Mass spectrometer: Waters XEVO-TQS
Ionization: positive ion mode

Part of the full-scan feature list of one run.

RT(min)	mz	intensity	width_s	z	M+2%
4.14	140.073	5.0e7	41	-	-
4.14	140.009	4.8e7	41	-	-
4.14	139.817	4.2e7	41	-	-
4.14	139.625	3.4e7	41	-	-
4.19	181.047	2.8e7	44	-	-
4.19	180.983	2.8e7	44	-	-
4.19	180.791	2.8e7	44	-	-
4.19	181.111	2.7e7	44	-	-
4.19	180.919	2.7e7	44	-	-
4.19	181.175	2.7e7	44	-	-
4.19	180.727	2.6e7	51	-	-
4.19	181.239	2.5e7	51	-	-
4.19	267.922	2.4e7	51	-	-
4.19	180.663	2.4e7	44	-	-
4.19	180.599	2.1e7	51	-	-
4.19	268.178	2.1e7	54	-	-
4.24	267.858	2.2e7	51	-	-
4.35	140.265	3.7e7	41	-	-
4.35	139.689	3.6e7	41	-	-
4.35	140.329	2.5e7	41	-	-
4.35	268.050	2.5e7	51	-	-
4.40	139.945	5.0e7	41	-	-
4.40	139.881	4.8e7	41	-	-
4.40	139.753	4.5e7	41	-	-
4.40	140.201	4.4e7	41	-	-
4.40	139.561	2.4e7	41	-	-
4.40	268.114	2.3e7	57	-	-
4.40	267.794	2.1e7	51	-	-
4.56	433.274	1.3e8	9	-	-
4.56	433.210	1.3e8	9	-	-
4.56	433.146	1.3e8	13	-	-
4.56	432.506	1.3e8	13	-	-
4.56	432.442	1.3e8	9	-	-
4.56	432.378	1.3e8	9	-	-
4.56	432.314	1.3e8	9	-	-
4.56	514.313	1.3e8	376	-	-
4.56	760.171	1.3e8	9	-	-
4.56	760.235	1.3e8	9	-	-
4.56	269.522	1.3e8	13	-	-
4.56	269.458	1.3e8	13	-	-
4.56	268.562	1.3e8	19	-	-
4.56	268.498	1.3e8	19	-	-
4.56	268.434	1.3e8	16	-	-
4.56	186.553	1.3e8	13	-	-
4.56	187.321	1.3e8	9	-	-
4.56	351.080	1.3e8	9	-	-
4.56	350.952	1.3e8	9	-	-
4.56	596.695	1.3e8	9	-	-
4.56	596.887	1.3e8	9	-	-
4.56	596.951	1.3e8	13	-	-
4.56	105.180	1.3e8	9	-	-
4.56	105.116	1.3e8	9	-	-
4.56	105.052	1.3e8	9	-	-
4.56	104.988	1.3e8	9	-	-
4.56	104.924	1.3e8	9	-	-
4.56	104.860	1.3e8	9	-	-
4.56	104.796	1.3e8	9	-	-
4.56	104.732	1.3e8	9	-	-
4.56	515.914	1.3e8	13	-	-
4.56	514.377	1.3e8	376	-	-
4.56	515.722	1.3e8	13	-	-
4.56	515.658	1.3e8	16	-	-
4.56	515.594	1.3e8	16	-	-
4.56	515.530	1.3e8	16	-	-
4.56	515.466	1.3e8	16	-	-
4.56	515.402	1.3e8	16	-	-
4.56	515.338	1.3e8	16	-	-
4.56	515.274	1.3e8	16	-	-
4.56	515.210	1.3e8	16	-	-
4.56	515.146	1.3e8	19	-	-
4.56	515.082	1.3e8	16	-	-
4.56	515.018	1.3e8	22	-	-
4.56	515.786	1.3e8	13	-	-
4.56	514.890	1.3e8	22	-	-
4.56	514.954	1.3e8	19	-	-
4.56	514.826	1.3e8	22	-	-
4.56	515.850	1.3e8	13	-	-
4.56	514.442	1.3e8	380	-	-
4.56	514.506	1.3e8	361	-	-
4.56	514.762	1.3e8	25	-	-
4.56	514.698	1.3e8	171	-	-
4.56	514.634	1.3e8	358	-	-
4.56	514.569	1.3e8	358	-	-
4.56	350.760	1.3e8	9	-	-
4.56	350.824	1.3e8	9	-	-
4.56	351.016	1.3e8	9	-	-
4.56	350.888	1.3e8	9	-	-
4.56	350.695	1.3e8	9	-	-
4.56	516.042	1.3e8	13	-	-
4.56	515.978	1.3e8	13	-	-
4.56	187.385	1.3e8	9	-	-
4.56	105.244	1.3e8	9	-	-
4.56	186.489	1.3e8	9	-	-
4.56	269.970	1.3e8	13	-	-
4.56	270.034	1.3e8	13	-	-
4.56	269.842	1.3e8	13	-	-
4.56	269.906	1.3e8	13	-	-
4.56	104.668	1.3e8	9	-	-
4.56	270.098	1.3e8	13	-	-
4.56	269.778	1.3e8	13	-	-
4.56	351.144	1.3e8	9	-	-
4.56	269.650	1.2e8	13	-	-
4.56	269.586	1.2e8	13	-	-
4.56	350.631	1.2e8	9	-	-
4.56	516.106	1.2e8	13	-	-
4.56	269.714	1.2e8	13	-	-
4.56	270.162	1.2e8	13	-	-
4.56	268.370	1.2e8	13	-	-
4.56	516.170	1.1e8	13	-	-
4.56	105.308	1.1e8	9	-	-
4.56	270.226	1.0e8	13	-	-
4.56	104.604	1.0e8	9	-	-
4.56	760.107	1.0e8	16	-	-
4.56	516.234	9.0e7	13	-	-
4.56	270.290	8.0e7	9	-	-
4.56	516.298	7.1e7	13	-	-
4.56	516.362	5.7e7	13	-	-
4.56	516.426	4.4e7	16	-	-
4.56	760.043	4.2e7	22	-	-
4.56	516.490	4.2e7	16	-	-
4.56	516.682	4.0e7	19	-	-
4.56	516.554	4.0e7	16	-	-
4.56	516.746	3.9e7	22	-	-
4.61	761.131	1.3e8	16	-	-
4.61	761.067	1.3e8	9	-	-
4.61	761.003	1.3e8	9	-	-
4.61	760.299	1.3e8	9	-	-
4.61	760.939	1.3e8	9	-	-
4.61	760.427	1.3e8	9	-	-
4.61	760.491	1.3e8	9	-	-
4.61	760.555	1.3e8	9	-	-
4.61	760.619	1.3e8	9	-	-
4.61	760.875	1.3e8	9	-	-
4.61	760.683	1.3e8	9	-	-
4.61	760.747	1.3e8	9	-	-
4.61	760.811	1.3e8	9	-	-
4.61	760.363	1.3e8	9	-	-
4.61	538.702	6.7e7	13	-	-
4.61	538.894	6.5e7	13	-	-
4.61	538.830	6.5e7	13	-	-
4.61	538.766	6.3e7	13	-	-
4.61	292.761	6.2e7	16	-	-
4.61	620.570	5.9e7	13	-	-
4.61	538.574	5.8e7	13	-	-
4.61	620.634	5.8e7	13	-	-
4.61	538.510	5.5e7	13	-	-
4.61	538.446	5.1e7	13	-	-
4.61	292.505	4.4e7	13	-	-
4.66	128.869	7.9e7	22	-	-
4.66	128.933	7.8e7	22	-	-
4.66	128.997	7.7e7	22	-	-
4.66	129.061	7.6e7	22	-	-
4.66	128.805	7.4e7	22	-	-
4.66	129.125	7.2e7	22	-	-
4.66	129.189	6.5e7	22	-	-
4.66	128.741	6.2e7	22	-	-
4.66	128.677	6.0e7	22	-	-
4.66	128.613	5.4e7	22	-	-
4.66	129.253	5.0e7	19	-	-
4.66	128.549	5.0e7	19	-	-
4.66	128.485	2.9e7	19	-	-
4.66	129.317	2.8e7	22	-	-
4.66	344.806	2.3e7	22	-	-
4.82	180.983	2.2e7	174	-	-
4.93	180.919	2.4e7	180	-	-
4.98	139.753	2.8e7	133	-	-
5.30	139.881	3.2e7	127	-	-
5.30	268.178	2.9e7	193	-	-
5.30	139.817	2.7e7	142	-	-
5.30	139.689	2.3e7	120	-	-
5.30	139.625	2.1e7	127	-	-
5.35	139.945	2.9e7	123	-	-
5.35	140.201	2.9e7	130	-	-
5.35	140.137	2.9e7	130	-	-
5.35	140.009	2.9e7	139	-	-
5.40	140.073	3.3e7	130	-	-
5.40	267.730	2.8e7	196	-	-
5.51	181.111	2.1e7	180	-	-
5.93	759.339	2.4e7	196	-	-
6.03	758.635	2.6e7	206	-	-
6.30	757.931	3.4e7	202	-	-
6.30	759.467	2.3e7	187	-	-
6.30	759.211	2.3e7	215	-	-
6.30	759.659	2.3e7	202	-	-
6.35	759.083	2.8e7	187	-	-
6.40	758.699	2.7e7	190	-	-
6.40	758.443	2.6e7	202	-	-
6.40	759.275	2.4e7	193	-	-
6.40	759.787	2.3e7	209	-	-
6.46	757.803	3.6e7	183	-	-
6.46	757.675	3.4e7	193	-	-
6.46	758.059	3.3e7	196	-	-
6.46	757.995	3.3e7	196	-	-
6.46	758.187	3.1e7	193	-	-
6.46	758.251	2.9e7	202	-	-
6.46	758.379	2.8e7	190	-	-
6.46	759.851	2.6e7	190	-	-
6.46	759.403	2.4e7	209	-	-
6.51	757.867	3.4e7	202	-	-
6.51	758.123	3.2e7	196	-	-
6.51	758.955	2.7e7	199	-	-
6.51	758.763	2.6e7	193	-	-
6.51	683.426	2.1e7	209	-	-
6.56	683.618	3.1e7	180	-	-
6.56	758.571	2.6e7	193	-	-
6.56	759.915	2.5e7	199	-	-
6.56	759.595	2.2e7	193	-	-
6.61	757.739	3.3e7	199	-	-
6.61	758.891	2.9e7	196	-	-
6.61	758.315	2.8e7	202	-	-
6.67	759.019	2.7e7	190	-	-
6.67	758.507	2.7e7	193	-	-
6.72	757.611	3.0e7	196	-	-
6.72	757.547	2.8e7	190	-	-
6.72	759.147	2.6e7	196	-	-
6.72	758.827	2.6e7	202	-	-
6.72	303.644	2.1e7	272	-	-
6.88	267.986	3.5e7	196	-	-
6.88	267.922	3.4e7	193	-	-
6.88	267.858	3.1e7	196	-	-
6.88	268.114	3.0e7	196	-	-
6.88	267.794	3.0e7	196	-	-
6.88	268.242	2.6e7	193	-	-
6.88	267.602	2.3e7	174	-	-
6.93	178.998	2.3e7	190	-	-
6.93	179.126	2.2e7	180	-	-
6.93	179.190	2.2e7	190	-	-
6.98	757.483	2.6e7	187	-	-
7.19	178.870	2.2e7	180	-	-
7.30	268.050	3.5e7	196	-	-
7.30	178.934	2.4e7	180	-	-
7.30	179.062	2.3e7	190	-	-
7.40	267.666	2.5e7	190	-	-
7.46	178.806	2.2e7	177	-	-
7.67	250.765	2.3e7	180	-	-
7.77	250.957	2.5e7	152	-	-
7.77	252.749	2.2e7	161	-	-
7.77	250.637	2.2e7	149	-	-
7.83	251.021	2.4e7	155	-	-
7.83	250.893	2.4e7	161	-	-
7.83	253.069	2.3e7	136	-	-
7.83	252.941	2.2e7	152	-	-
7.83	252.877	2.1e7	165	-	-
7.83	252.813	2.1e7	196	-	-
7.83	253.005	2.1e7	190	-	-
7.93	578.196	2.2e7	234	-	-
8.04	150.253	2.2e7	98	-	-
8.04	150.125	2.1e7	98	-	-
8.04	149.932	2.1e7	101	-	-
8.14	251.085	2.5e7	174	-	-
8.35	578.260	2.2e7	215	-	-
8.46	250.829	2.4e7	155	-	-
8.83	150.189	2.3e7	101	-	-
9.25	687.203	2.9e7	180	-	-
9.30	684.066	1.3e8	25	-	-
9.30	684.002	1.3e8	152	-	-
9.30	683.874	1.3e8	25	-	-
9.30	683.746	1.3e8	22	-	-
9.30	683.938	1.3e8	155	-	-
9.30	683.810	1.3e8	139	-	-
9.30	683.682	1.3e8	22	-	-
9.30	684.130	1.3e8	25	-	-
9.30	684.195	1.2e8	136	-	-
9.30	683.618	1.2e8	22	-	-
9.30	684.258	1.2e8	22	-	-
9.30	684.322	1.1e8	25	-	-
9.30	683.554	1.1e8	22	-	-
9.30	684.450	1.1e8	22	-	-
9.30	684.387	1.1e8	25	-	-
9.30	684.514	1.0e8	25	-	-
9.30	684.835	1.0e8	22	-	-
9.30	684.706	9.9e7	22	-	-
9.30	684.963	9.8e7	22	-	-
9.30	684.899	9.8e7	22	-	-
9.30	684.579	9.7e7	22	-	-
9.30	683.490	9.6e7	25	-	-
9.30	684.643	9.5e7	25	-	-
9.30	684.771	9.5e7	25	-	-
9.30	685.027	9.3e7	22	-	-
9.30	685.155	9.1e7	22	-	-
9.30	685.091	9.0e7	25	-	-
9.30	685.539	8.2e7	22	-	-
9.30	685.731	8.2e7	22	-	-
9.30	685.283	8.0e7	19	-	-
9.30	683.426	8.0e7	22	-	-
9.30	685.795	7.9e7	22	-	-
9.30	685.923	7.9e7	22	-	-
9.30	685.219	7.7e7	22	-	-
9.30	685.987	7.6e7	139	-	-
9.30	685.603	7.6e7	25	-	-
9.30	685.411	7.6e7	25	-	-
9.30	685.667	7.6e7	25	-	-
9.30	686.115	7.5e7	22	-	-
9.30	685.347	7.5e7	25	-	-
9.30	685.859	7.5e7	25	-	-
9.30	686.051	7.5e7	136	-	-
9.30	685.475	7.4e7	25	-	-
9.30	686.179	6.8e7	22	-	-
9.30	686.243	6.4e7	22	-	-
9.30	686.307	6.2e7	22	-	-
9.30	686.371	5.1e7	25	-	-
9.30	686.435	4.8e7	22	-	-
9.30	683.362	4.7e7	133	-	-
9.30	686.499	4.5e7	25	-	-
9.30	686.563	4.1e7	19	-	-
9.30	686.819	3.9e7	28	-	-
9.30	686.627	3.7e7	25	-	-
9.30	687.139	3.6e7	22	-	-
9.30	687.011	3.5e7	22	-	-
9.30	686.883	3.4e7	25	-	-
9.30	687.267	2.8e7	25	-	-
9.30	687.395	2.6e7	28	-	-
9.30	687.459	2.3e7	54	-	-
9.30	687.331	2.3e7	25	-	-
9.30	687.523	2.3e7	16	-	-
9.30	683.298	2.1e7	85	-	-
9.36	761.131	6.4e7	19	-	-
9.36	757.291	4.4e7	19	-	-
9.36	761.579	3.6e7	19	-	-
9.36	761.963	3.6e7	19	-	-
9.36	762.219	2.8e7	16	-	-
9.36	799.023	2.5e7	16	-	-
9.36	798.639	2.5e7	19	-	-
9.36	798.703	2.5e7	13	-	-
9.36	799.215	2.4e7	16	-	-
9.36	799.151	2.3e7	16	-	-
9.36	798.767	2.3e7	19	-	-
9.36	798.511	2.3e7	25	-	-
9.36	799.535	2.2e7	13	-	-
9.36	799.343	2.1e7	13	-	-
9.41	759.019	1.3e8	22	-	-
9.41	757.547	1.3e8	25	-	-
9.41	758.955	1.3e8	22	-	-
9.41	757.611	1.3e8	25	-	-
9.41	757.675	1.3e8	25	-	-
9.41	757.739	1.3e8	25	-	-
9.41	757.803	1.3e8	25	-	-
9.41	757.867	1.3e8	28	-	-
9.41	757.931	1.3e8	28	-	-
9.41	757.995	1.3e8	28	-	-
9.41	758.059	1.3e8	28	-	-
9.41	758.123	1.3e8	25	-	-
9.41	758.187	1.3e8	25	-	-
9.41	758.891	1.3e8	22	-	-
9.41	758.251	1.3e8	25	-	-
9.41	758.315	1.3e8	25	-	-
9.41	758.379	1.3e8	22	-	-
9.41	758.443	1.3e8	22	-	-
9.41	758.507	1.3e8	22	-	-
9.41	758.571	1.3e8	22	-	-
9.41	758.699	1.3e8	22	-	-
9.41	758.763	1.3e8	22	-	-
9.41	758.827	1.3e8	25	-	-
9.41	758.635	1.3e8	19	-	-
9.41	759.083	1.3e8	19	-	-
9.41	759.915	1.3e8	19	-	-
9.41	759.211	1.3e8	19	-	-
9.41	757.483	1.3e8	19	-	-
9.41	759.147	1.3e8	19	-	-
9.41	759.403	1.3e8	19	-	-
9.41	759.723	1.3e8	19	-	-
9.41	759.275	1.3e8	19	-	-
9.41	759.851	1.3e8	19	-	-
9.41	760.107	1.3e8	19	-	-
9.41	760.043	1.3e8	19	-	-
9.41	759.979	1.3e8	19	-	-
9.41	759.595	1.3e8	19	-	-
9.41	759.787	1.3e8	19	-	-
9.41	759.467	1.3e8	19	-	-
9.41	759.659	1.3e8	19	-	-
9.41	759.339	1.3e8	19	-	-
9.41	760.171	1.3e8	19	-	-
9.41	759.531	1.3e8	19	-	-
9.41	760.235	1.1e8	19	-	-
9.41	760.299	1.1e8	19	-	-
9.41	757.419	1.1e8	19	-	-
9.41	760.363	9.6e7	19	-	-
9.41	760.427	8.7e7	19	-	-
9.41	760.491	8.0e7	22	-	-
9.41	760.619	7.6e7	19	-	-
9.41	760.555	7.5e7	19	-	-
9.41	757.355	7.3e7	19	-	-
9.41	760.683	7.3e7	19	-	-
9.41	760.875	7.1e7	19	-	-
9.41	761.067	6.9e7	19	-	-
9.41	760.811	6.8e7	19	-	-
9.41	760.939	6.7e7	19	-	-
9.41	760.747	6.5e7	19	-	-
9.41	761.003	6.1e7	22	-	-
9.41	761.195	5.8e7	19	-	-
9.41	761.259	5.7e7	19	-	-
9.41	761.323	5.0e7	19	-	-
9.41	761.387	4.7e7	19	-	-
9.41	761.451	4.5e7	19	-	-
9.41	761.515	4.0e7	19	-	-
9.41	761.835	3.7e7	19	-	-
9.41	761.707	3.7e7	22	-	-
9.41	761.899	3.6e7	19	-	-
9.41	762.091	3.4e7	19	-	-
9.41	761.771	3.4e7	19	-	-
